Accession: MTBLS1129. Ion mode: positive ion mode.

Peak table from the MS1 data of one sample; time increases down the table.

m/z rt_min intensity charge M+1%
166.104 8.80 5.3e3 - -
280.095 8.82 2.4e3 - -
248.055 8.83 4.0e3 - -
312.325 8.84 1.3e4 1 22
732.551 8.86 2.0e4 1 37
229.139 8.87 6.2e3 - -
441.297 8.87 5.6e3 1 28
419.314 8.88 4.4e3 1 27
754.534 8.89 8.0e3 1 41
226.160 8.91 2.5e3 - -
788.619 8.92 3.1e3 - -
236.070 8.92 2.6e3 - -
560.497 8.96 5.2e3 - -
755.531 8.96 2.5e3 - -
520.509 8.96 1.2e4 1 36
209.203 9.00 1.8e4 - -
280.099 9.00 8.2e3 - -
310.313 9.00 6.5e3 - -
132.055 9.00 3.7e3 - -
318.929 9.00 3.0e3 - -
382.314 9.00 3.0e3 - -
264.269 9.00 2.5e3 - -
788.610 9.01 3.5e3 - -
166.104 9.02 4.7e3 - -
734.562 9.02 3.4e3 - -
229.139 9.02 6.0e3 - -
226.157 9.04 3.3e3 - -
229.142 9.04 5.9e3 - -
149.931 9.05 4.1e3 - -
706.535 9.05 2.7e3 - -
217.107 9.05 5.6e3 - -
270.275 9.07 2.7e3 - -
229.139 9.10 5.4e3 - -
236.073 9.10 3.2e3 - -
102.091 9.16 2.7e3 - -
166.106 9.19 4.6e3 - -
236.073 9.23 3.4e3 - -
270.279 9.28 3.3e3 - -
166.101 9.35 4.8e3 - -
236.070 9.38 3.5e3 1 17
429.372 9.47 1.5e4 1 28
209.203 9.50 1.6e4 - -
332.334 9.50 1.1e4 - -
280.096 9.50 6.7e3 - -
141.000 9.50 5.9e3 - -
167.995 9.50 4.4e3 - -
316.930 9.50 3.5e3 - -
382.316 9.50 2.7e3 - -
809.585 9.51 3.0e3 - -
768.588 9.51 2.5e3 1 40
406.263 9.52 2.6e3 - -
136.021 9.53 4.5e3 - -
236.073 9.54 3.8e3 - -
553.628 9.57 9.4e3 - -
569.365 9.57 7.3e3 1 33
229.142 9.72 7.7e3 - -
236.070 9.73 4.4e3 - -
236.073 9.78 4.3e3 1 13
166.105 9.79 6.6e3 - -
229.139 9.82 8.2e3 - -
230.141 9.82 2.5e3 - -
247.167 9.87 2.5e3 - -
236.070 9.88 4.5e3 - -
406.263 9.89 3.1e3 1 18
416.363 9.91 5.7e3 1 30
472.364 9.95 2.4e3 - -
236.073 9.98 4.2e3 - -
209.203 10.00 1.7e4 - -
332.333 10.00 1.0e4 - -
310.311 10.00 7.8e3 - -
393.213 10.00 7.1e3 - -
280.097 10.00 6.8e3 - -
346.254 10.00 3.9e3 - -
382.316 10.00 3.7e3 - -
122.096 10.00 2.4e3 - -
217.104 10.01 1.2e4 - -
832.576 10.01 3.3e3 - -
230.141 10.01 2.8e3 - -
359.241 10.01 4.9e3 1 23
664.462 10.01 3.4e3 - -
472.359 10.01 2.8e3 - -
532.383 10.02 9.1e3 - -
166.105 10.03 6.8e3 - -
245.099 10.05 2.6e3 - -
139.097 10.09 2.4e3 - -
236.073 10.12 4.4e3 - -
722.553 10.12 3.5e3 1 36
220.023 10.16 6.3e3 - -
518.493 10.17 7.2e3 1 30
558.483 10.18 1.1e4 1 31
492.476 10.18 3.0e3 1 32
832.582 10.22 6.2e3 - -
428.335 10.22 2.8e3 - -
280.095 10.22 2.5e3 - -
430.379 10.23 1.8e4 1 25
229.139 10.25 9.8e3 - -
236.073 10.36 5.3e3 - -
236.070 10.39 5.0e3 - -
218.151 10.39 2.7e3 - -
472.364 10.42 2.7e3 - -
280.098 10.43 2.4e3 - -
236.070 10.44 4.9e3 - -
110.071 10.45 6.7e3 - -
781.551 10.46 2.6e3 - -
152.118 10.49 3.4e3 - -
123.091 10.49 1.2e4 - -
137.107 10.50 4.5e3 - -
164.117 10.50 3.9e3 - -
176.117 10.50 2.6e3 - -
216.917 10.50 2.0e4 - -
312.328 10.50 9.4e3 - -
141.000 10.50 7.6e3 - -
339.347 10.50 2.6e3 - -
111.091 10.51 1.8e4 1 8
138.102 10.51 1.0e4 - -
236.073 10.51 5.6e3 - -
162.102 10.51 3.7e3 - -
218.151 10.51 3.0e3 - -
166.107 10.51 1.1e4 - -
150.102 10.51 7.6e3 - -
109.075 10.51 5.8e3 - -
149.081 10.51 5.3e3 - -
230.141 10.51 4.6e3 - -
274.273 10.51 4.5e3 1 19
100.111 10.52 4.2e3 - -
97.075 10.53 6.7e3 - -
126.067 10.55 2.5e3 - -
218.148 10.56 3.4e3 - -
614.547 10.57 2.5e3 - -
236.070 10.57 8.9e3 - -
338.341 10.57 3.6e3 - -
217.107 10.58 1.1e4 - -
437.192 10.58 7.8e3 1 28
185.114 10.58 6.4e3 - -
663.496 10.58 4.6e3 - -
642.581 10.58 3.0e3 1 46
361.233 10.58 1.6e4 - -
121.966 10.58 1.1e4 - -
359.242 10.58 1.1e4 - -
217.104 10.58 9.6e3 - -
881.753 10.58 7.1e3 1 52
326.875 10.58 6.5e3 - -
301.075 10.58 5.8e3 - -
123.963 10.58 5.4e3 - -
218.151 10.58 5.0e3 - -
425.215 10.58 4.6e3 - -
441.297 10.58 4.5e3 - -
907.771 10.58 4.4e3 - -
540.475 10.58 4.0e3 - -
447.904 10.58 3.6e3 - -
191.128 10.58 3.1e3 - -
561.414 10.58 2.8e3 - -
62.929 10.58 2.7e3 - -
605.440 10.58 2.6e3 - -
243.941 10.58 2.5e3 - -
165.112 10.59 1.7e4 - -
713.444 10.59 9.2e3 1 41
148.087 10.59 8.0e3 - -
189.113 10.59 5.7e3 - -
254.138 10.59 5.4e3 - -
177.112 10.59 3.5e3 - -
204.123 10.59 3.4e3 - -
90.975 10.59 2.4e3 - -
666.482 10.59 1.8e4 - -
860.604 10.59 1.6e4 - -
620.436 10.59 9.1e3 - -
880.585 10.59 4.1e3 - -
213.114 10.59 4.0e3 - -
723.491 10.60 1.8e4 - -
143.981 10.60 1.3e4 - -
810.888 10.60 1.3e4 - -
393.210 10.60 1.3e4 - -
309.088 10.60 1.1e4 - -
784.868 10.60 9.9e3 - -
897.543 10.60 6.3e3 - -
306.892 10.60 6.2e3 - -
861.622 10.60 3.8e3 - -
198.940 10.60 1.8e4 - -
703.846 10.60 1.4e4 - -
777.547 10.60 1.4e4 2 66
786.886 10.60 1.4e4 - -
257.939 10.60 1.2e4 - -
843.526 10.60 1.1e4 - -
328.898 10.60 8.5e3 - -
268.060 10.60 8.0e3 - -
845.537 10.60 7.3e3 - -
868.531 10.60 6.9e3 - -
240.965 10.60 6.4e3 - -
216.950 10.60 6.0e3 - -
814.536 10.60 5.6e3 - -
800.520 10.60 4.9e3 - -
597.489 10.60 2.9e3 - -
763.608 10.61 2.0e4 - -
386.761 10.61 1.9e4 2 48
731.602 10.61 1.9e4 - -
773.615 10.61 1.9e4 - -
751.052 10.61 1.8e4 - -
502.325 10.61 1.8e4 1 37
776.555 10.61 1.7e4 - -
395.758 10.61 1.6e4 - -
601.518 10.61 1.6e4 1 49
364.257 10.61 1.5e4 - -
625.517 10.61 1.5e4 1 44
743.533 10.61 1.5e4 - -
404.787 10.61 1.5e4 2 42
599.503 10.61 1.4e4 1 50
381.742 10.61 1.4e4 2 37
402.747 10.61 1.4e4 - -
750.045 10.61 1.4e4 - -
700.526 10.61 1.3e4 - -
753.543 10.61 1.2e4 - -
797.626 10.61 1.2e4 - -
748.597 10.61 1.2e4 - -
377.738 10.61 1.1e4 - -
394.750 10.61 1.1e4 - -
730.584 10.61 1.1e4 - -
490.813 10.61 1.1e4 - -
331.842 10.61 1.1e4 - -
800.646 10.61 1.0e4 - -
594.485 10.61 1.0e4 - -
736.587 10.61 1.0e4 - -
764.056 10.61 9.9e3 1 65
422.762 10.61 9.4e3 - -
423.765 10.61 9.0e3 - -
343.787 10.61 8.8e3 - -
385.277 10.61 8.5e3 - -
804.054 10.61 8.4e3 - -
738.530 10.61 8.4e3 - -
405.788 10.61 8.3e3 2 64
822.642 10.61 7.9e3 1 41
422.228 10.61 7.7e3 - -
721.580 10.61 7.5e3 - -
473.735 10.61 7.5e3 - -
360.848 10.61 7.4e3 - -
360.221 10.61 7.3e3 - -
702.548 10.61 7.3e3 - -
476.744 10.61 7.2e3 - -
402.240 10.61 6.8e3 - -
339.219 10.61 6.5e3 - -
772.064 10.61 6.4e3 - -
846.498 10.61 6.4e3 - -
384.286 10.61 6.0e3 - -
651.531 10.61 5.6e3 - -
199.951 10.61 5.5e3 - -
611.539 10.61 5.3e3 - -
417.284 10.61 5.2e3 - -
223.987 10.61 5.2e3 - -
437.785 10.61 5.1e3 - -
777.064 10.61 5.0e3 - -
436.776 10.61 4.9e3 - -
435.314 10.61 4.7e3 - -
345.208 10.61 4.6e3 - -
583.506 10.61 4.5e3 - -
445.821 10.61 4.4e3 - -
492.341 10.61 4.1e3 - -
414.736 10.61 3.9e3 - -
369.746 10.61 3.9e3 - -
627.535 10.61 1.7e4 1 47
603.534 10.61 1.6e4 1 39
577.518 10.61 1.3e4 1 31
476.313 10.61 1.2e4 - -
242.913 10.61 1.2e4 - -
299.890 10.61 1.2e4 - -
362.237 10.61 1.2e4 - -
605.550 10.61 1.1e4 - -
389.736 10.61 8.9e3 - -
361.270 10.61 8.7e3 - -
928.494 10.61 7.3e3 - -
485.744 10.61 6.3e3 - -
327.207 10.61 6.2e3 - -
370.248 10.61 6.1e3 - -
433.805 10.61 5.3e3 - -
526.328 10.61 4.7e3 - -
415.757 10.61 4.5e3 - -
145.980 10.61 4.4e3 - -
462.823 10.61 3.6e3 - -
335.167 10.62 1.6e4 - -
379.250 10.62 1.6e4 2 42
289.891 10.62 1.2e4 - -
421.226 10.62 9.2e3 2 58
420.764 10.62 8.9e3 - -
434.306 10.62 8.5e3 - -
359.165 10.62 7.1e3 - -
432.769 10.62 5.6e3 - -
300.896 10.62 4.4e3 - -
100.956 10.62 1.7e4 - -
471.729 10.62 1.2e4 - -
256.941 10.62 8.1e3 - -
419.755 10.62 6.4e3 2 50
481.233 10.62 6.0e3 - -
479.722 10.62 4.3e3 - -
467.716 10.62 3.7e3 - -
202.894 10.62 3.6e3 - -
406.748 10.63 1.9e4 2 53
140.993 10.63 1.3e4 - -
303.884 10.63 1.3e4 - -
167.985 10.63 1.1e4 - -
135.992 10.63 7.8e3 - -
466.218 10.63 5.1e3 2 92
979.437 10.63 4.5e3 - -
409.724 10.63 3.8e3 - -
94.965 10.63 3.5e3 - -
486.242 10.63 2.7e3 - -
124.956 10.63 1.7e4 - -
246.861 10.63 1.7e4 - -
953.427 10.63 1.0e4 - -
943.392 10.63 8.7e3 1 34
225.911 10.63 8.1e3 - -
254.915 10.63 7.9e3 - -
951.425 10.63 7.5e3 - -
265.900 10.63 5.6e3 - -
264.873 10.63 5.2e3 - -
170.979 10.63 4.3e3 - -
201.974 10.63 3.6e3 - -
282.917 10.63 3.5e3 - -
220.862 10.63 2.9e3 - -
277.860 10.64 1.9e4 - -
247.167 10.64 1.5e4 - -
133.927 10.64 1.3e4 - -
91.504 10.64 9.2e3 - -
279.859 10.64 9.1e3 - -
155.974 10.64 7.9e3 - -
163.097 10.64 7.1e3 - -
99.512 10.64 7.0e3 - -
186.956 10.64 6.4e3 - -
279.092 10.64 5.8e3 - -
231.141 10.64 5.7e3 - -
295.867 10.64 5.1e3 - -
127.456 10.64 4.4e3 - -
213.887 10.64 4.3e3 - -
117.959 10.64 3.6e3 - -
100.510 10.64 3.5e3 - -
318.793 10.64 3.4e3 - -
142.976 10.64 1.9e4 - -
126.970 10.64 1.6e4 - -
261.891 10.64 1.2e4 - -
363.788 10.64 8.6e3 - -
231.898 10.64 8.4e3 - -
184.001 10.64 8.3e3 - -
149.955 10.64 8.1e3 - -
294.862 10.64 6.4e3 - -
359.818 10.64 4.5e3 - -
149.081 10.64 4.4e3 - -
296.859 10.64 3.8e3 - -
204.967 10.64 2.6e3 - -
68.993 10.65 1.7e4 - -
98.512 10.65 1.5e4 - -
127.967 10.65 1.1e4 - -
278.894 10.65 8.9e3 - -
273.948 10.65 7.8e3 - -
136.463 10.65 7.8e3 - -
108.961 10.65 7.0e3 - -
165.112 10.65 6.6e3 - -
408.788 10.65 6.1e3 - -
184.984 10.65 4.1e3 - -
245.914 10.65 3.9e3 - -
150.996 10.65 3.9e3 - -
147.971 10.65 3.9e3 - -
88.509 10.65 3.7e3 - -
262.919 10.65 3.6e3 - -
404.814 10.65 3.4e3 - -
339.904 10.65 2.8e3 - -
69.993 10.65 2.6e3 - -
293.856 10.65 2.6e3 - -
125.082 10.66 7.5e3 - -
90.008 10.66 7.1e3 - -
72.937 10.66 4.7e3 - -
252.971 10.66 3.7e3 - -
189.114 10.66 3.5e3 - -
278.027 10.66 2.4e3 - -
275.888 10.66 1.8e4 - -
211.954 10.66 3.3e3 - -
115.978 10.67 1.5e4 - -
118.064 10.67 9.9e3 - -
257.936 10.67 4.7e3 - -
195.992 10.67 4.6e3 - -
81.521 10.68 1.8e4 - -
176.971 10.68 1.3e4 - -
61.008 10.68 5.1e3 - -
280.880 10.68 2.6e3 - -
82.014 10.69 4.4e3 - -
73.531 10.69 2.6e3 - -
274.907 10.69 2.5e3 - -
126.957 10.69 1.2e4 - -
293.898 10.69 2.7e3 - -
112.956 10.70 1.7e4 - -
297.875 10.70 7.1e3 - -
236.939 10.70 6.9e3 - -
237.907 10.70 6.2e3 - -
148.976 10.70 5.8e3 - -
226.955 10.70 3.2e3 - -
244.946 10.70 5.5e3 - -
372.870 10.70 3.8e3 - -
227.945 10.70 3.0e3 - -
282.903 10.70 2.5e3 - -
388.843 10.71 4.9e3 - -
208.942 10.71 1.6e4 1 14
56.965 10.71 2.9e3 - -
344.875 10.71 2.6e3 - -
215.924 10.72 5.3e3 - -
